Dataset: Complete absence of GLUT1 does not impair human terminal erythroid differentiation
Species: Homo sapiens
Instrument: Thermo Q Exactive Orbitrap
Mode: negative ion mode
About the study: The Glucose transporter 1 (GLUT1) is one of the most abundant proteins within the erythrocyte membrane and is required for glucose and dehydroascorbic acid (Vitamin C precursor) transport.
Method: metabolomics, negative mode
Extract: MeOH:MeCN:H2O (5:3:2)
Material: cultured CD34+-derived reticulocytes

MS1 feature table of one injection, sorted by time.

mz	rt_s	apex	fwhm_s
368.8934	272	1.7e3	12
200.8885	272	1.2e3	6
180.8894	272	1.1e3	6
197.1174	273	1.5e3	6
159.9381	273	1.5e3	12
115.0750	273	2.2e4	19
152.8854	273	3.2e3	10
163.0602	273	2.3e3	9
181.0708	273	2.2e3	29
112.0026	273	1.8e3	23
210.9176	273	1.8e3	7
298.0466	273	1.6e3	13
225.1855	273	1.5e3	4
136.9608	273	1.4e3	12
242.8669	274	1.4e3	8
350.8382	274	1.3e3	4
196.9026	274	5.0e3	4
184.9150	274	2.2e3	21
184.8745	274	1.8e3	6
77.9680	274	1.8e3	4
239.0772	274	1.7e3	8
818.1581	274	1.7e3	6
97.0280	274	1.5e3	8
183.1382	274	1.4e3	4
282.9579	274	1.4e3	4
125.0594	274	1.3e3	4
108.0440	275	2.0e3	35
200.9494	275	1.3e3	14
196.9281	275	1.3e3	2
315.8935	275	1.3e3	4
218.8949	275	1.3e3	8
222.9152	276	2.0e3	20
174.8599	276	1.9e3	27
199.0968	276	1.6e3	14
241.1806	276	1.6e3	9
209.8491	276	1.5e3	3
214.9390	276	1.5e3	6
201.1125	276	1.5e3	8
201.0761	276	1.5e3	6
262.9549	276	1.4e3	3
269.2486	276	1.4e3	3
258.9208	276	2.2e3	28
262.8526	276	2.1e3	5
102.0181	276	1.2e3	5
221.9133	276	1.2e3	4
150.0080	277	2.0e3	14
118.0396	277	1.8e3	4
138.9863	277	1.7e3	9
198.8964	277	1.7e3	11
210.8480	277	1.6e3	11
120.8954	277	1.5e3	4
127.0499	277	1.5e3	5
116.9710	277	1.1e4	3
115.0022	277	2.0e3	23
641.1264	277	1.9e3	24
264.9263	277	1.8e3	9
158.9379	277	1.6e3	4
144.0735	277	1.5e3	13
197.9572	277	1.5e3	15
508.1222	277	1.2e3	4
288.9007	277	1.2e3	3
684.1724	278	1.6e3	3
522.0830	278	2.0e3	47
108.0201	278	1.6e3	9
276.9426	278	1.4e3	7
242.8670	278	1.3e3	10
255.1963	278	1.3e3	4
297.2434	278	1.3e3	6
176.9483	278	1.1e3	4
140.9845	279	2.7e3	6
191.1069	279	1.8e3	14
276.9315	279	1.7e3	3
97.0644	279	1.3e3	3
80.9153	279	9.5e3	8
118.9255	279	8.9e3	10
78.9173	279	7.8e3	4
216.0172	279	3.4e3	8
256.9129	279	2.0e3	15
445.0845	279	2.0e3	13
125.0958	279	1.8e3	9
248.8947	279	1.7e3	7
187.1330	279	1.5e3	14
246.8904	279	1.4e3	14
344.9317	279	1.3e3	3
174.8599	280	2.1e3	16
224.0317	280	1.9e3	14
302.9168	280	1.6e3	4
125.0594	280	1.6e3	7
250.1447	280	1.5e3	12
211.1333	280	1.5e3	12
138.9402	280	1.1e3	4
184.9847	280	1.2e3	2
122.0233	281	6.4e3	39
272.9006	281	2.0e3	15
158.9430	281	1.6e3	17
150.0549	281	1.2e3	5
90.0082	282	3.0e3	4
415.9697	282	1.3e3	4
138.0183	282	1.0e4	9
164.9630	282	1.9e3	28
262.8527	282	1.9e3	11
300.9530	282	1.7e3	8
893.1566	282	1.6e3	9
142.9739	282	1.6e3	10
209.8492	282	1.6e3	4
74.9922	282	1.2e3	3
212.8488	283	2.3e3	10
140.9846	283	2.3e3	8
804.1068	283	1.6e3	10
143.0337	283	1.4e3	4
139.0023	283	1.4e3	14
157.0495	283	1.2e3	13
523.0801	283	1.2e3	6
194.8763	283	1.1e3	4
84.9891	283	2.4e4	9
150.8884	283	1.0e4	4
144.9222	283	1.8e3	7
217.8534	283	1.7e3	11
266.9416	283	1.6e3	25
181.0708	283	1.5e3	3
200.9443	283	1.3e3	5
344.9317	283	1.1e3	5
176.8867	284	2.3e3	6
206.8500	284	1.7e3	8
88.0025	284	1.6e3	14
320.8615	284	1.5e3	4
140.0340	284	1.5e3	13
210.8481	284	1.4e3	3
158.9243	284	1.2e3	8
149.0232	284	1.2e3	6
180.8895	284	1.7e3	10
186.0633	284	1.7e3	15
111.0437	284	1.6e3	16
97.0280	284	1.5e3	6
189.0296	284	1.2e3	7
378.9223	285	1.8e3	5
159.9381	285	1.8e3	8
201.1125	285	1.6e3	8
208.9603	285	1.6e3	11
108.0203	285	1.4e3	5
213.1128	285	1.2e3	5
274.8796	285	1.1e3	10
134.0234	285	1.5e3	17
177.8880	285	1.4e3	8
805.1043	286	2.0e3	11
241.1807	286	1.5e3	5
130.9913	286	1.3e3	5
214.9389	286	1.2e3	7
227.1648	287	1.9e3	15
218.8949	287	1.4e3	9
226.9309	287	1.2e3	5
297.2433	287	1.2e3	10
225.1492	287	1.2e3	3
99.9242	287	5.7e3	9
445.0847	287	2.0e3	6
264.9261	287	1.7e3	3
350.8385	287	1.6e3	8
350.8701	287	1.6e3	6
126.0547	287	1.3e3	9
271.2279	287	1.3e3	4
299.0440	288	1.8e3	5
672.1001	288	1.3e3	7
114.9326	288	1.8e4	4
176.8579	288	1.5e3	3
269.2486	288	1.5e3	21
91.0284	289	2.4e3	14
125.0230	289	2.3e3	6
140.9844	289	1.9e3	4
247.1701	289	1.8e3	25
731.1770	289	1.7e3	14
168.9721	289	1.4e3	8
290.9243	289	1.4e3	11
118.9254	289	6.5e3	5
125.0594	289	1.7e3	4
179.9021	289	1.6e3	5
656.1598	290	1.7e3	5
99.0436	291	1.9e3	20
198.8654	291	1.7e3	5
141.0545	291	1.3e3	8
326.8779	291	1.2e3	14
205.9735	291	1.2e3	4
238.8845	292	2.0e3	26
136.9608	292	1.3e3	7
114.9326	292	2.1e4	10
134.9718	292	1.3e4	5
271.8611	292	2.2e3	10
304.9398	292	1.7e3	7
523.0798	292	1.4e3	5
320.8615	292	1.4e3	8
209.8493	292	1.3e3	6
314.8856	292	1.2e3	5
84.9891	293	2.6e4	4
115.0750	293	1.8e4	9
118.9255	293	8.5e3	5
140.9848	293	2.5e3	4
183.1381	293	1.9e3	8
731.1771	293	1.7e3	7
315.8935	293	1.7e3	5
97.0644	293	1.6e3	6
256.8654	293	1.5e3	11
